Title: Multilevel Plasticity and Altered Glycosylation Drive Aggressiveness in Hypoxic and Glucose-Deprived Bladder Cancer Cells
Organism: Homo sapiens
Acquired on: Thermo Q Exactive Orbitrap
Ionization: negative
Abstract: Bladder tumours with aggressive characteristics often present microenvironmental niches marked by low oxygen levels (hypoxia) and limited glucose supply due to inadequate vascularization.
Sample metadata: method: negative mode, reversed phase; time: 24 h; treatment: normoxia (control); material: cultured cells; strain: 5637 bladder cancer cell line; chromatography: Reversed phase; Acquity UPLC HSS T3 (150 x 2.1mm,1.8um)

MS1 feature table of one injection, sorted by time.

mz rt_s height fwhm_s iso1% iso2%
132.9227 660 3.7e5 51 - -
301.2392 660 2.6e5 5 - -
134.8860 660 2.6e5 8 - -
227.9740 660 2.4e5 75 - -
159.9189 660 2.2e5 58 - -
134.8992 660 2.1e5 38 - -
156.9804 660 1.7e5 52 - -
112.9775 660 1.5e5 27 - -
351.2218 660 1.4e5 6 - -
340.2117 660 1.4e5 5 - -
194.8556 660 1.3e5 55 - -
163.9114 660 1.2e5 30 - -
134.9354 660 1.1e5 51 - -
136.8817 660 8.4e4 22 - -
262.0100 660 8.2e4 78 - -
134.8771 660 7.3e4 31 - -
157.9545 660 6.3e4 26 - -
134.0465 660 5.8e4 16 - -
122.0351 660 5.1e4 30 - -
627.5335 660 4.7e4 24 - -
108.9897 660 4.0e4 8 - -
113.9253 662 2.7e5 62 - -
243.8999 662 1.9e5 63 - -
125.8990 662 1.3e5 16 - -
598.5185 662 9.0e4 26 - -
201.9060 662 8.3e4 48 - -
136.9906 662 7.7e4 85 - -
200.8587 662 6.7e4 26 - -
146.9550 662 6.2e4 26 - -
146.9591 662 5.4e4 20 - -
146.9712 662 5.2e4 17 - -
198.8506 662 4.2e4 38 - -
159.9751 663 3.7e5 51 - -
216.8539 663 1.5e5 31 - -
136.9960 663 1.1e5 118 - -
245.8954 663 7.5e4 60 - -
237.0807 663 4.7e4 13 - -
212.9110 663 4.4e4 25 - -
114.9332 664 4.2e5 54 - -
191.9887 664 1.9e5 306 - -
114.9890 664 7.5e4 80 - -
185.0578 664 5.5e4 60 - -
118.9319 666 8.4e4 43 - -
116.9346 666 7.2e4 27 - -
574.9587 666 6.3e4 8 - -
116.9235 666 6.1e4 38 - -
339.2009 666 6.0e4 25 - -
145.0513 666 4.9e4 36 - -
221.8006 666 4.8e4 70 - -
357.9792 666 4.0e4 33 - -
468.9738 667 5.4e4 8 - -
297.9857 667 4.4e4 5 - -
112.9802 668 1.1e5 33 - -
115.9223 668 8.4e4 16 - -
223.7985 668 6.8e4 71 - -
141.9169 668 5.8e4 29 - -
239.8227 668 5.4e4 39 - -
327.2551 670 5.2e5 7 - -
138.8893 670 2.9e5 37 - -
563.5063 670 2.8e5 5 - -
162.9394 670 2.1e5 67 - -
362.2560 670 1.5e5 8 - -
366.2272 670 1.4e5 7 - -
465.2458 670 1.3e5 5 - -
285.9928 670 7.0e4 355 - -
118.8988 670 6.9e4 27 - -
185.0817 670 4.8e4 23 - -
188.9126 670 4.4e4 14 - -
275.1696 670 4.2e4 8 - -
190.0368 670 4.1e4 13 - -
167.9313 671 4.4e5 58 - -
299.2599 671 4.1e5 13 25 -
317.2261 671 3.9e5 7 - -
319.2232 671 1.2e5 5 - -
196.8530 671 1.0e5 58 - -
377.2375 671 9.8e4 6 - -
164.9858 671 5.2e4 55 - -
197.0124 671 4.7e4 23 - -
319.2651 672 2.8e5 5 - -
134.8982 672 1.7e5 34 - -
149.0099 672 8.4e4 55 - -
134.9107 672 7.9e4 20 - -
162.9025 672 5.8e4 60 - -
101.9327 672 5.8e4 44 - -
195.0332 672 5.2e4 13 - -
147.0306 673 1.2e5 319 - -
180.9810 673 5.2e4 29 - -
158.8705 673 4.6e4 38 - -
84.9501 675 4.2e5 60 - -
84.9895 675 2.3e5 73 - -
165.9055 675 1.4e5 82 - -
112.9887 675 1.3e5 91 - -
160.9734 675 9.3e4 44 - -
849.5965 675 9.2e4 44 - -
766.5167 675 8.3e4 68 - -
116.9319 675 7.0e4 35 - -
152.0017 675 6.7e4 30 - -
133.0513 675 5.7e4 135 - -
146.9712 675 5.4e4 18 - -
203.8185 675 5.2e4 49 - -
185.0327 675 4.8e4 12 - -
163.9077 676 2.3e5 79 - -
365.1650 676 1.8e5 13 - -
767.5216 676 8.5e4 60 59 -
125.9205 676 5.7e4 31 - -
393.2790 677 5.4e5 5 - -
403.3076 677 3.9e5 5 - -
357.2812 677 1.4e5 8 - -
241.8204 677 5.1e4 9 - -
146.0189 679 1.6e5 12 - -
125.8992 679 1.6e5 18 - -
169.9283 679 1.5e5 58 - -
141.9322 679 8.4e4 20 - -
118.0221 679 8.3e4 22 - -
248.9950 679 5.9e4 30 - -
129.9905 680 1.7e5 44 - -
112.9806 680 1.3e5 16 - -
165.9346 680 1.1e5 48 - -
118.0104 680 8.7e4 25 - -
248.9861 680 7.5e4 9 - -
248.0157 680 6.6e4 136 - -
125.9359 680 5.6e4 7 - -
146.9751 680 5.5e4 16 - -
116.9234 680 4.7e4 17 - -
203.0210 680 4.0e4 10 - -
112.9981 681 3.5e5 11 - -
321.2209 681 1.4e5 29 - -
141.9133 681 7.6e4 27 - -
146.9592 681 5.5e4 22 - -
134.0352 681 5.3e4 17 - -
117.9242 681 4.8e4 14 - -
93.0196 681 4.3e4 18 - -
327.2551 683 4.0e5 7 - -
308.2686 683 1.8e5 9 - -
200.0325 683 5.4e4 25 - -
108.9897 683 5.2e4 12 - -
251.0601 683 4.6e4 17 - -
269.2494 684 3.4e5 9 18 -
146.0206 684 1.7e5 5 - -
112.9807 684 1.2e5 29 - -
275.1697 684 1.1e5 6 - -
321.1748 684 5.8e4 8 - -
112.0143 684 5.2e4 51 - -
747.5197 684 4.2e4 12 - -
120.0194 684 4.1e4 9 - -
162.9818 685 2.9e5 79 - -
132.0308 685 1.5e5 329 - -
136.8979 685 1.1e5 47 - -
124.9831 685 8.0e4 48 - -
297.9858 685 4.8e4 12 - -
194.0107 685 4.3e4 13 - -
248.9868 687 7.0e4 8 - -
179.8834 687 6.0e4 80 - -
128.9960 688 8.8e4 29 - -
118.0103 688 8.7e4 22 - -
113.0169 688 7.4e4 39 - -
121.0147 688 7.4e4 228 - -
150.0012 688 5.9e4 27 - -
185.0327 688 4.7e4 13 - -
113.9880 689 3.6e5 98 - -
793.5379 689 3.1e5 71 - -
819.5540 689 2.8e5 53 - -
847.5850 689 2.6e5 52 - -
323.1695 689 1.1e5 43 - -
151.0064 689 7.2e4 54 - -
821.5693 690 6.3e5 63 - -
167.0015 690 7.3e4 54 - -
112.9538 690 7.2e4 48 - -
78.9177 690 6.1e4 63 - -
1034.6799 692 2.4e5 8 69 -
141.9172 692 1.0e5 22 - -
127.9473 692 6.1e4 34 - -
807.5526 692 6.0e4 35 - -
153.0221 692 4.3e4 14 - -
369.8791 693 2.4e5 55 - -
249.9709 693 1.4e5 26 - -
371.8772 693 1.4e5 35 - -
107.9552 693 1.1e5 50 - -
156.9886 693 7.5e4 47 - -
148.0255 693 5.7e4 100 - -
195.9219 693 5.5e4 12 - -
270.7792 693 4.8e4 8 - -
152.9857 693 4.6e4 26 - -
187.0256 693 4.6e4 23 - -
279.1644 694 2.8e5 12 - -
794.5475 694 2.6e5 70 - -
346.8727 694 2.2e5 68 - -
124.9542 694 2.2e5 56 - -
184.0374 694 1.7e5 51 - -
122.9749 694 1.7e5 65 - -
168.9888 694 1.5e5 60 - -
796.5519 694 1.1e5 63 - -
827.5585 694 8.5e4 61 - -
396.1472 694 8.3e4 17 - -
163.0255 694 8.0e4 98 - -
101.9218 694 7.5e4 51 - -
239.8227 694 6.8e4 22 - -
125.8993 696 1.8e5 33 - -
348.8705 696 1.6e5 67 - -
848.5882 696 1.2e5 52 - -
